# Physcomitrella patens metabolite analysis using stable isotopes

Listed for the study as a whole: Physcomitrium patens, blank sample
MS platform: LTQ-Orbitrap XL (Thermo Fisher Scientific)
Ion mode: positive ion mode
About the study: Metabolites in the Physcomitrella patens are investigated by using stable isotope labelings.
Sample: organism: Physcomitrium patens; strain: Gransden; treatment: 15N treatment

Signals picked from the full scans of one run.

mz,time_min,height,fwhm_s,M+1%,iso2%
383.114,6.46,3.4e5,9,-,-
519.178,6.46,3.1e5,7,-,-
325.072,6.46,2.8e5,5,-,-
487.145,6.46,2.2e5,10,-,-
620.230,6.46,1.6e5,7,-,-
463.179,6.46,1.5e5,9,-,-
783.217,6.46,1.4e5,5,-,-
1189.389,6.49,9.1e5,9,46,17
723.196,6.49,6.9e5,10,31,5
325.092,6.49,6.8e5,9,-,-
162.042,6.49,6.7e5,9,-,-
119.037,6.49,6.6e5,9,-,-
163.060,6.49,6.5e5,9,10,-
505.156,6.49,5.6e5,7,-,-
159.051,6.49,4.8e5,9,-,-
281.082,6.49,4.2e5,9,-,-
847.273,6.49,3.7e5,9,39,-
116.071,6.49,3.6e5,7,-,-
505.203,6.49,3.2e5,7,-,-
187.063,6.49,2.7e5,7,-,-
963.343,6.49,2.6e5,7,-,-
342.106,6.49,2.4e5,7,-,-
276.119,6.49,2.4e5,7,-,-
118.071,6.49,2.2e5,7,-,-
1065.313,6.49,2.1e5,12,-,-
419.153,6.49,2.1e5,9,-,-
447.184,6.49,2.0e5,9,-,-
235.107,6.49,1.9e5,7,-,-
184.072,6.49,1.9e5,7,-,-
339.115,6.49,1.6e5,7,-,-
388.181,6.52,6.9e5,8,17,-
243.097,6.52,4.5e5,9,-,-
297.131,6.52,3.5e5,12,-,-
124.039,6.52,3.1e5,9,-,-
405.150,6.52,2.6e5,10,-,-
685.240,6.54,1.1e6,12,27,9
235.094,6.54,7.2e5,8,-,-
145.050,6.54,6.2e5,26,7,-
1027.359,6.54,3.8e5,12,36,13
1108.374,6.54,3.6e5,7,79,-
